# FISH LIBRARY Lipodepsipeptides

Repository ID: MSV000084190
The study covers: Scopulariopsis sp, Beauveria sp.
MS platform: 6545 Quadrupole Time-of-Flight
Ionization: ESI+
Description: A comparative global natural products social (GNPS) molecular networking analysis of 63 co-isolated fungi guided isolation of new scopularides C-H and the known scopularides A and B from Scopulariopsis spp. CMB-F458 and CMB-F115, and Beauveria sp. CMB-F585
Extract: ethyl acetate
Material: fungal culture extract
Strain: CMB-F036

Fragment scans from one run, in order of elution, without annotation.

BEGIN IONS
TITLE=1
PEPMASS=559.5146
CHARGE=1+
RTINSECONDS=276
73.028 3
86.099 6
89.061 5
104.989 2
129.984 4
140.101 3
194.087 7
283.124 2
287.088 4
287.123 1
513.323 3
515.306 4
517.301 3
556.498 1
559.517 100
END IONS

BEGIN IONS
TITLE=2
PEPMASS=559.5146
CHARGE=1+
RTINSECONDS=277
55.018 2
57.068 5
59.051 4
133.092 2
135.115 4
245.117 8
286.140 2
289.075 2
515.323 3
543.433 1
559.517 100
END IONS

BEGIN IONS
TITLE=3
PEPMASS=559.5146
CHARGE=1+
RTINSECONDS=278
59.049 4
64.978 5
82.946 2
90.974 6
104.996 3
193.190 3
215.108 7
243.289 3
438.132 6
447.309 4
457.288 2
499.323 3
515.312 4
527.367 5
559.515 100
END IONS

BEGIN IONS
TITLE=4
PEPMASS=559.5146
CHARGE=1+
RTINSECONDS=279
86.101 10
104.992 3
140.068 6
181.093 4
515.335 7
556.130 3
556.800 3
559.518 100
END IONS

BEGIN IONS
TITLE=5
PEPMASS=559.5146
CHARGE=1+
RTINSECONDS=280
102.052 5
287.001 3
305.134 5
350.280 4
356.148 5
457.265 2
488.227 2
515.300 1
557.965 2
559.517 100
END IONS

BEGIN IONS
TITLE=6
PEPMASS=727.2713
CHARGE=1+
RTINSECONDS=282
87.047 3
90.978 30
659.288 100
660.292 47
661.294 12
662.302 3
END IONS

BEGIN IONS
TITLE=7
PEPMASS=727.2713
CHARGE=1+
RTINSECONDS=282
57.068 6
87.042 8
90.976 41
132.987 4
147.060 3
215.111 7
401.238 5
402.242 7
640.471 7
659.288 100
660.289 66
660.593 4
661.287 13
662.305 3
696.384 4
END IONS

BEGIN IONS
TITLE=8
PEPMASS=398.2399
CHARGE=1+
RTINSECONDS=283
73.026 22
91.056 11
96.080 22
136.992 9
190.155 5
265.098 5
271.024 6
274.269 3
291.094 10
300.266 22
313.169 2
383.227 5
395.879 10
398.239 100
END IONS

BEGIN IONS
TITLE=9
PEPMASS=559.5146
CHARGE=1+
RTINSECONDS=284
59.052 11
242.042 2
293.083 9
309.046 5
422.227 4
511.754 2
559.515 100
END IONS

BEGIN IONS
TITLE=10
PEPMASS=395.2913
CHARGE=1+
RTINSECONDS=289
80.946 22
129.067 3
140.066 25
184.890 13
228.178 26
244.202 10
253.971 22
325.279 10
395.292 100
END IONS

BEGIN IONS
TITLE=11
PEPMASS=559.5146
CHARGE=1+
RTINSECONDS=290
59.048 8
80.950 4
86.093 3
134.056 4
155.136 5
197.064 7
260.092 2
515.325 7
557.518 2
559.517 100
END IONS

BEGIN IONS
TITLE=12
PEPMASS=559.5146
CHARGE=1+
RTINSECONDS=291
57.036 10
71.084 1
111.034 4
233.088 6
248.123 9
283.145 4
418.267 13
457.274 4
473.301 6
488.284 5
515.307 5
543.438 2
559.514 100
END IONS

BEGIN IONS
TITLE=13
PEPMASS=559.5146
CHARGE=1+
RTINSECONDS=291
85.104 3
110.058 5
148.077 3
222.115 4
295.177 9
300.253 2
323.774 6
515.312 9
542.294 3
542.437 2
559.516 100
END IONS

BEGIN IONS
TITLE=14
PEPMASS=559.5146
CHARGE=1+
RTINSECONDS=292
133.100 9
207.209 3
375.122 4
465.220 2
513.370 6
515.329 3
515.400 4
516.310 4
556.163 2
556.359 1
559.514 100
END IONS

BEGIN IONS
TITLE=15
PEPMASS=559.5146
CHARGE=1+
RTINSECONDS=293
109.101 2
173.129 8
193.075 2
198.016 1
227.218 3
370.355 2
393.102 4
545.306 3
556.333 2
556.986 1
557.393 2
557.699 6
557.893 1
559.517 100
END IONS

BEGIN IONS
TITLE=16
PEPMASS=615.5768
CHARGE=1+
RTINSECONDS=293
87.046 11
88.049 1
89.059 1
101.061 3
155.066 1
184.880 2
191.106 1
243.284 3
266.166 4
303.130 1
335.213 2
367.112 1
572.358 1
573.343 1
615.578 100
END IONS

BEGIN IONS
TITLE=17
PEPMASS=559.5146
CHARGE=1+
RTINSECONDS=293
57.036 3
67.052 18
197.065 3
393.161 5
457.273 11
462.069 1
515.955 4
555.929 3
557.544 1
559.516 100
END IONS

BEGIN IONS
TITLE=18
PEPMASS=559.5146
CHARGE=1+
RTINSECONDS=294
65.039 10
107.964 2
170.129 2
175.109 8
197.113 8
305.163 3
325.233 6
413.289 1
457.282 1
514.175 13
556.469 1
559.516 100
END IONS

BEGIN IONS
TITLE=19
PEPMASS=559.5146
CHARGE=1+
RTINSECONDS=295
57.036 5
69.031 4
109.100 3
139.932 4
185.893 7
190.121 5
257.031 5
284.089 5
293.781 3
428.259 2
486.205 8
515.328 8
542.450 1
559.515 100
END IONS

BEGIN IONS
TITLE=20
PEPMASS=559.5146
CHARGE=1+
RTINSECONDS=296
59.062 5
71.083 6
103.076 6
184.885 4
195.102 2
457.272 2
513.327 3
515.322 6
559.513 100
END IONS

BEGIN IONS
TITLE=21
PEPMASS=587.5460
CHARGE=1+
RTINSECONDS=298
85.103 5
89.061 4
98.103 1
152.071 2
184.068 2
197.127 2
281.092 4
305.162 2
306.162 1
373.303 2
514.191 1
553.834 3
561.246 4
587.548 100
END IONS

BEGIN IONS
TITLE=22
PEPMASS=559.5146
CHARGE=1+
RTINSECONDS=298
57.033 1
87.047 7
135.120 5
265.121 1
314.743 1
401.223 2
421.798 1
515.316 4
516.323 2
518.847 1
559.516 100
END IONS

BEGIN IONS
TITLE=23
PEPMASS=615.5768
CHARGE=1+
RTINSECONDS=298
87.044 5
115.072 4
217.113 3
223.096 3
242.288 4
243.284 2
290.054 1
319.219 3
323.093 4
376.255 12
533.062 3
543.276 2
559.276 2
570.366 2
571.485 2
600.593 2
612.052 1
613.434 1
615.579 100
END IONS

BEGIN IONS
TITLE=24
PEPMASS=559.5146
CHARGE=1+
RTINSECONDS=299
321.243 8
387.215 2
469.317 5
496.433 7
513.384 3
515.313 3
516.327 13
516.405 2
557.420 2
559.518 100
END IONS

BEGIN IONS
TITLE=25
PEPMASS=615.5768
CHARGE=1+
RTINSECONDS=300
87.044 13
107.963 2
158.963 4
160.075 3
164.026 2
168.097 2
184.884 7
225.092 9
243.293 3
266.180 1
347.780 1
376.266 4
459.175 1
462.070 2
570.532 1
571.503 1
572.466 1
573.370 2
613.020 2
615.581 100
END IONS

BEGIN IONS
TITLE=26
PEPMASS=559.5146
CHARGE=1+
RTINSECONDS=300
155.034 3
167.061 2
180.111 3
184.894 6
197.117 9
281.199 6
305.180 5
343.210 6
344.230 7
428.217 1
428.770 5
458.275 3
515.320 7
544.389 2
559.518 100
END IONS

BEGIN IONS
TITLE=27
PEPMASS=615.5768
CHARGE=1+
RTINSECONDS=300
59.053 2
85.097 3
87.044 6
89.056 3
140.069 4
146.094 1
169.986 3
242.284 2
247.243 4
341.208 5
376.262 1
431.344 2
515.328 2
538.330 1
541.026 1
571.475 2
573.329 1
573.353 1
594.913 2
615.576 100
END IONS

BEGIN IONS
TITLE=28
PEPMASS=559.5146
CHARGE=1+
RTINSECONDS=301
70.027 5
255.144 1
267.146 4
411.271 1
430.197 5
437.223 3
491.360 1
516.310 3
557.451 5
559.517 100
END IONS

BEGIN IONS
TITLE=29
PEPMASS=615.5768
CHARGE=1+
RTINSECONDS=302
71.085 2
85.103 7
87.047 1
90.974 2
210.067 2
213.151 2
221.079 1
242.285 3
293.078 2
302.177 3
359.137 3
364.273 1
374.294 2
376.266 2
432.294 3
536.424 4
544.226 1
549.192 1
551.420 1
571.477 2
573.370 2
573.403 1
573.489 2
615.579 100
END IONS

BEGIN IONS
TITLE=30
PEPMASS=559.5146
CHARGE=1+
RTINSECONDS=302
60.045 7
83.083 5
110.085 3
133.102 4
184.078 4
259.103 1
304.186 4
335.067 5
368.330 3
411.289 3
460.255 6
467.543 3
504.353 1
515.343 4
536.864 7
557.812 1
559.518 100
END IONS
